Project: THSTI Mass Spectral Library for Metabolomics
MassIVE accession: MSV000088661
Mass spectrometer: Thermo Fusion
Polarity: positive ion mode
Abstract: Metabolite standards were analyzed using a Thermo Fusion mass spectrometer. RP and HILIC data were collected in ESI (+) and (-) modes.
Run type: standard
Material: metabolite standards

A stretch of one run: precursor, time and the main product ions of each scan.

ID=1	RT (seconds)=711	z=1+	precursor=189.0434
#Mass;Relative
72.9692;4
84.9600;100
92.9503;7
102.9710;7
126.9120;4
169.0832;4

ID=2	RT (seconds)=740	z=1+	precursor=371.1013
#Mass;Relative
73.9408;23
91.0580;51
101.0607;27
160.0814;24
236.1757;25
285.0119;100
341.0880;27

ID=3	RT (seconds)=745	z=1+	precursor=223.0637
#Mass;Relative
50.3692;6
56.1233;6
57.5876;6
59.1830;7
64.5353;5
69.9437;6
86.5550;6
108.7369;6
116.7027;7
121.6320;7
136.7228;6
165.6773;6
173.5221;100
188.5764;7

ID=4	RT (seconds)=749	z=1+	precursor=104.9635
#Mass;Relative
56.0454;6
81.0009;10
90.9483;10
91.0576;100
93.0374;14
95.0167;29
96.0889;5
96.9960;24

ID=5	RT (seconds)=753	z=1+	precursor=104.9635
#Mass;Relative
81.0008;6
90.9482;9
91.0582;100
93.0374;10
95.0167;22
95.0498;10
96.9958;16

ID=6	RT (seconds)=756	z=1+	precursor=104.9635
#Mass;Relative
81.0009;11
90.9482;11
91.0576;100
93.0373;10
95.0167;29
95.0499;9
96.9960;18

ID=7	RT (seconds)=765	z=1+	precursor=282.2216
#Mass;Relative
134.0976;56
211.1371;9
252.0206;6
282.2219;100

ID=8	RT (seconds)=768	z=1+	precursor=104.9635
#Mass;Relative
53.8977;3
81.0009;17
90.9484;15
91.0576;100
93.0373;8
95.0162;30
95.0498;8
96.9960;21

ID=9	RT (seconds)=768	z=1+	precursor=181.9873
#Mass;Relative
53.9987;4
84.9604;100
90.9485;72
91.9563;27
102.9485;7
102.9710;7
104.9641;10
105.9718;4
108.9588;7
116.9673;6
119.9513;10
167.0562;7

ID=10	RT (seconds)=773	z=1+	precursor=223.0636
#Mass;Relative
52.4231;10
57.8279;8
62.0296;10
63.7317;8
63.7868;10
72.9291;9
106.3846;9
113.3635;8
141.4092;10
146.4073;12
159.2870;9
173.5202;100
186.2491;10
209.0132;20

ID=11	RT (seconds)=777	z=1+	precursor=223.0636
#Mass;Relative
55.2950;11
59.7457;11
71.3465;11
73.8319;11
77.7174;12
78.2215;11
131.9875;11
160.6697;11
173.3067;13
173.5226;100
175.9163;11
176.3515;12
179.6479;12
197.4141;14

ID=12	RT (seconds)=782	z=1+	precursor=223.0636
#Mass;Relative
63.9179;54
67.0282;54
76.8915;56
91.9560;78
131.9878;62
184.9217;57
204.9610;54
209.0129;100

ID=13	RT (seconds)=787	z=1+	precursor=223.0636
#Mass;Relative
50.1841;29
50.8807;28
51.3276;29
52.6103;28
63.3160;31
68.4951;28
69.6345;30
138.7520;35
148.9541;33
173.5186;54
173.5262;100
178.7453;28
208.9107;29
209.0128;44

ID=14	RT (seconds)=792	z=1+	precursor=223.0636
#Mass;Relative
55.8209;12
68.7152;12
91.4745;11
92.0594;11
100.3607;11
124.6124;12
153.1281;11
173.5211;100
210.3426;12

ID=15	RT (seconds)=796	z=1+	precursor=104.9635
#Mass;Relative
78.9746;2
79.0216;3
79.8702;2
81.0010;15
90.9484;13
91.0577;100
93.0375;12
95.0162;20
95.0499;5
96.9954;26

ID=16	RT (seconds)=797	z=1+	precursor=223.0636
#Mass;Relative
59.9546;91
78.0792;100
123.8893;99
151.1489;87
181.9358;91
182.2039;82

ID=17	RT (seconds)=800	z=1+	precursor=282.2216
#Mass;Relative
51.9164;6
74.9579;5
114.9620;8
123.9324;6
134.0967;41
211.1361;6
282.2215;100

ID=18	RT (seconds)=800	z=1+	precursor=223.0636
#Mass;Relative
76.6949;17
95.6992;16
126.8794;16
128.6150;15
143.6426;17
173.5215;100
209.0132;25

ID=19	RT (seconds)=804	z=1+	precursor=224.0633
#Mass;Relative
65.1338;6
71.1370;6
79.1892;5
101.2079;6
108.0202;5
159.2827;5
173.5219;100

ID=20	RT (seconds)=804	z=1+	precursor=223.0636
#Mass;Relative
53.0830;58
70.9906;50
87.0127;49
87.9795;52
141.9538;56
183.0637;46
209.0134;100

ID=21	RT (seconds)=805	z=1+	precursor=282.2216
#Mass;Relative
58.0771;7
91.1056;6
101.0878;6
112.9101;7
134.0981;39
160.9060;7
211.1377;10
282.2219;100

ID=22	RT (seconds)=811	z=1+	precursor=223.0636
#Mass;Relative
59.9896;50
67.0924;45
105.0014;62
125.9751;59
130.0383;48
209.0126;100

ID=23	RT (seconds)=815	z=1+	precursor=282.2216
#Mass;Relative
66.0820;6
127.1240;7
134.0967;43
210.1286;7
211.1373;8
263.7855;6
270.0834;7
282.2219;100

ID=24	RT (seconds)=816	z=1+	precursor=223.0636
#Mass;Relative
123.1378;29
133.1024;27
143.8125;32
183.9668;37
206.9112;38
209.0130;100

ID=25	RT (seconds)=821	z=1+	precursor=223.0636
#Mass;Relative
50.9701;24
60.5747;27
77.8013;20
79.8573;25
110.3108;27
133.4791;25
156.1888;22
173.5205;90
196.7313;25
209.0132;100

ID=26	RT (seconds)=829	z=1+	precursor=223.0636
#Mass;Relative
50.9831;17
51.2046;16
51.3822;18
57.5625;15
71.2053;18
92.3236;15
121.1943;16
173.5224;100
186.1820;16
209.0132;74

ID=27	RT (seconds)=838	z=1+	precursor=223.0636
#Mass;Relative
88.9503;76
90.9486;100
94.9070;88
150.9464;87
